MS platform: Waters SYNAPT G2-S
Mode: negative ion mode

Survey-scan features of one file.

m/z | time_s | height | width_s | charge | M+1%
159.030 | 46 | 1.7e3 | 12 | - | -
632.200 | 51 | 2.8e3 | 25 | - | -
142.051 | 51 | 2.1e3 | 25 | - | -
115.004 | 51 | 1.9e3 | 13 | - | -
127.051 | 51 | 1.6e3 | 20 | - | -
352.836 | 51 | 1.4e3 | 17 | - | -
146.045 | 51 | 8.9e2 | 20 | - | -
218.905 | 54 | 2.7e3 | 20 | - | -
134.894 | 54 | 1.5e3 | 17 | - | -
341.898 | 59 | 2.1e3 | 17 | - | -
383.045 | 59 | 1.9e3 | 12 | - | -
468.872 | 59 | 1.9e3 | 17 | - | -
446.891 | 59 | 1.6e3 | 20 | - | -
253.918 | 59 | 1.4e3 | 12 | - | -
382.032 | 59 | 1.4e3 | 17 | - | -
397.002 | 59 | 1.3e3 | 17 | - | -
151.887 | 59 | 1.0e3 | 17 | - | -
209.929 | 59 | 8.4e2 | 12 | - | -
546.959 | 63 | 2.8e3 | 17 | - | -
540.950 | 63 | 2.7e3 | 17 | - | -
457.938 | 63 | 2.5e3 | 17 | - | -
363.879 | 63 | 2.0e3 | 17 | - | -
228.939 | 63 | 1.7e3 | 17 | - | -
199.941 | 63 | 1.1e3 | 20 | - | -
203.997 | 63 | 8.1e2 | 17 | - | -
458.954 | 63 | 6.7e2 | 29 | - | -
206.996 | 63 | 6.6e2 | 28 | - | -
169.014 | 63 | 6.4e2 | 17 | - | -
180.032 | 63 | 5.7e2 | 25 | - | -
253.083 | 63 | 5.7e2 | 17 | - | -
151.026 | 66 | 2.7e3 | 15 | - | -
442.004 | 66 | 2.3e3 | 15 | - | -
148.040 | 66 | 2.1e3 | 20 | - | -
354.932 | 66 | 1.9e3 | 20 | - | -
343.028 | 66 | 1.5e3 | 20 | - | -
347.945 | 66 | 1.5e3 | 15 | - | -
271.056 | 66 | 1.3e3 | 17 | - | -
408.999 | 66 | 1.2e3 | 15 | - | -
213.001 | 66 | 8.6e2 | 29 | - | -
370.905 | 66 | 8.3e2 | 20 | - | -
168.029 | 71 | 2.5e3 | 21 | - | -
284.041 | 71 | 2.2e3 | 25 | - | -
233.012 | 71 | 1.2e3 | 25 | - | -
248.969 | 71 | 1.1e3 | 28 | - | -
364.026 | 71 | 9.5e2 | 17 | - | -
485.084 | 71 | 7.7e2 | 17 | - | -
463.103 | 71 | 7.3e2 | 17 | - | -
242.067 | 71 | 4.9e2 | 35 | - | -
155.952 | 71 | 3.9e2 | 24 | - | -
172.061 | 71 | 3.8e2 | 37 | - | -
360.038 | 71 | 3.8e2 | 17 | - | -
389.064 | 71 | 3.6e2 | 28 | - | -
289.935 | 71 | 3.5e2 | 28 | - | -
215.103 | 74 | 2.0e3 | 28 | - | -
215.002 | 74 | 1.8e3 | 24 | - | -
342.940 | 74 | 1.5e3 | 17 | - | -
327.083 | 74 | 9.9e2 | 17 | - | -
474.030 | 74 | 9.8e2 | 13 | - | -
245.093 | 74 | 9.1e2 | 17 | - | -
220.990 | 74 | 8.5e2 | 28 | - | -
144.030 | 74 | 8.4e2 | 21 | - | -
206.977 | 74 | 7.6e2 | 17 | - | -
418.109 | 79 | 2.4e3 | 17 | - | -
301.054 | 79 | 2.2e3 | 21 | - | -
257.077 | 79 | 2.0e3 | 17 | - | -
284.087 | 79 | 1.1e3 | 32 | - | -
188.093 | 79 | 8.7e2 | 25 | - | -
174.077 | 79 | 6.1e2 | 23 | - | -
210.088 | 79 | 4.4e2 | 28 | - | -
334.104 | 79 | 4.4e2 | 20 | - | -
314.940 | 79 | 4.4e2 | 23 | - | -
166.049 | 79 | 3.4e2 | 33 | - | -
267.096 | 83 | 2.6e3 | 20 | - | -
225.062 | 83 | 2.5e3 | 13 | - | -
198.040 | 83 | 2.2e3 | 25 | - | -
365.047 | 83 | 2.0e3 | 23 | - | -
218.067 | 83 | 1.4e3 | 15 | - | -
289.056 | 83 | 1.2e3 | 16 | - | -
270.958 | 83 | 7.3e2 | 28 | - | -
382.970 | 83 | 7.1e2 | 13 | - | -
309.058 | 83 | 5.5e2 | 15 | - | -
183.015 | 83 | 5.1e2 | 52 | - | -
289.085 | 83 | 3.7e2 | 32 | - | -
167.034 | 88 | 2.7e3 | 15 | - | -
444.024 | 88 | 1.2e3 | 20 | - | -
183.028 | 88 | 9.6e2 | 23 | - | -
216.918 | 88 | 7.6e2 | 20 | - | -
206.038 | 88 | 5.7e2 | 32 | - | -
198.917 | 88 | 3.4e2 | 23 | - | -
243.991 | 91 | 2.1e3 | 25 | - | -
152.071 | 91 | 2.1e3 | 12 | - | -
229.069 | 91 | 2.0e3 | 23 | - | -
103.040 | 91 | 1.9e3 | 20 | - | -
166.013 | 91 | 1.5e3 | 16 | - | -
280.028 | 91 | 1.1e3 | 15 | - | -
344.038 | 91 | 1.1e3 | 20 | - | -
234.007 | 91 | 6.3e2 | 15 | - | -
159.066 | 91 | 6.3e2 | 20 | - | -
298.068 | 91 | 5.2e2 | 25 | - | -
108.045 | 94 | 2.6e3 | 15 | - | -
102.056 | 94 | 1.1e3 | 15 | - | -
202.017 | 94 | 9.7e2 | 15 | - | -
163.025 | 94 | 9.5e2 | 23 | - | -
173.092 | 99 | 2.7e3 | 28 | - | -
305.026 | 99 | 2.2e3 | 20 | - | -
141.019 | 99 | 2.2e3 | 25 | - | -
143.035 | 99 | 2.0e3 | 16 | - | -
147.045 | 99 | 1.3e3 | 16 | - | -
439.014 | 99 | 1.0e3 | 20 | - | -
311.036 | 99 | 6.1e2 | 20 | - | -
265.092 | 103 | 2.1e3 | 32 | - | -
503.069 | 103 | 1.1e3 | 16 | - | -
298.039 | 103 | 9.7e2 | 23 | - | -
287.076 | 107 | 1.1e3 | 17 | - | -
290.033 | 107 | 9.5e2 | 25 | - | -
173.045 | 107 | 7.8e2 | 33 | - | -
117.056 | 111 | 2.2e3 | 29 | - | -
293.088 | 111 | 1.3e3 | 37 | - | -
266.068 | 111 | 1.0e3 | 25 | - | -
115.040 | 111 | 7.7e2 | 20 | - | -
445.096 | 116 | 2.2e3 | 12 | - | -
355.064 | 116 | 2.1e3 | 17 | - | -
276.054 | 116 | 2.0e3 | 12 | - | -
169.050 | 116 | 1.9e3 | 20 | - | -
349.023 | 116 | 1.4e3 | 20 | - | -
251.077 | 116 | 1.1e3 | 29 | - | -
397.134 | 116 | 8.6e2 | 20 | - | -
124.007 | 116 | 8.1e2 | 17 | - | -
342.130 | 119 | 2.1e3 | 24 | - | -
124.040 | 119 | 1.7e3 | 17 | - | -
275.113 | 119 | 1.7e3 | 25 | - | -
389.108 | 119 | 1.6e3 | 29 | - | -
125.061 | 119 | 1.5e3 | 37 | - | -
387.092 | 119 | 1.2e3 | 21 | - | -
129.019 | 119 | 1.1e3 | 37 | - | -
343.102 | 123 | 2.8e3 | 36 | - | -
429.102 | 123 | 2.6e3 | 16 | - | -
413.107 | 123 | 2.6e3 | 21 | - | -
322.096 | 123 | 2.6e3 | 21 | - | -
290.069 | 123 | 2.2e3 | 16 | - | -
246.008 | 123 | 2.1e3 | 21 | - | -
417.138 | 123 | 2.0e3 | 49 | - | -
233.102 | 123 | 1.7e3 | 24 | - | -
101.061 | 123 | 1.3e3 | 29 | - | -
367.064 | 123 | 1.3e3 | 41 | - | -
433.131 | 123 | 1.0e3 | 32 | - | -
403.124 | 123 | 9.8e2 | 29 | - | -
157.014 | 123 | 9.7e2 | 24 | - | -
165.020 | 128 | 2.6e3 | 21 | - | -
419.155 | 128 | 2.6e3 | 61 | - | -
381.034 | 128 | 1.9e3 | 44 | - | -
129.056 | 128 | 1.7e3 | 41 | - | -
169.014 | 128 | 1.6e3 | 25 | - | -
176.036 | 128 | 1.6e3 | 17 | - | -
405.139 | 128 | 1.3e3 | 49 | - | -
461.164 | 128 | 9.2e2 | 37 | - | -
179.071 | 132 | 2.6e3 | 46 | - | -
225.076 | 132 | 2.6e3 | 25 | - | -
119.050 | 132 | 2.5e3 | 25 | - | -
291.017 | 136 | 1.8e3 | 41 | - | -
479.116 | 140 | 1.0e3 | 22 | - | -
333.154 | 148 | 2.3e3 | 58 | - | -
329.159 | 148 | 1.4e3 | 32 | - | -
365.180 | 148 | 1.3e3 | 24 | - | -
319.139 | 148 | 1.3e3 | 51 | - | -
332.116 | 152 | 2.5e3 | 20 | - | -
388.105 | 152 | 2.4e3 | 12 | - | -
391.159 | 152 | 2.3e3 | 37 | - | -
449.199 | 152 | 1.5e3 | 20 | - | -
239.092 | 152 | 1.5e3 | 29 | - | -
430.176 | 152 | 1.4e3 | 20 | - | -
185.082 | 152 | 1.2e3 | 29 | - | -
181.087 | 157 | 2.8e3 | 37 | - | -
431.153 | 157 | 1.6e3 | 22 | - | -
305.105 | 157 | 1.6e3 | 25 | - | -
311.159 | 157 | 1.5e3 | 22 | - | -
570.126 | 157 | 9.5e2 | 20 | - | -
103.004 | 160 | 2.1e3 | 25 | - | -
257.011 | 160 | 1.9e3 | 29 | - | -
431.190 | 160 | 1.8e3 | 25 | - | -
283.117 | 160 | 1.3e3 | 71 | - | -
177.055 | 160 | 1.3e3 | 25 | - | -
157.014 | 160 | 1.3e3 | 20 | - | -
373.149 | 160 | 1.0e3 | 37 | - | -
351.147 | 165 | 1.3e3 | 29 | - | -
463.215 | 165 | 1.3e3 | 34 | - | -
254.103 | 165 | 9.7e2 | 37 | - | -
223.096 | 165 | 7.9e2 | 17 | - | -
387.128 | 169 | 2.7e3 | 13 | - | -
377.179 | 169 | 1.5e3 | 13 | - | -
242.103 | 169 | 1.2e3 | 44 | - | -
292.122 | 169 | 9.9e2 | 36 | - | -
209.081 | 174 | 1.8e3 | 41 | - | -
330.099 | 177 | 1.7e3 | 29 | - | -
320.116 | 181 | 2.8e3 | 24 | - | -
111.082 | 181 | 2.7e3 | 15 | - | -
457.169 | 186 | 1.4e3 | 41 | - | -
547.146 | 186 | 1.1e3 | 17 | - | -
461.199 | 186 | 8.1e2 | 69 | - | -
128.035 | 189 | 2.6e3 | 32 | - | -
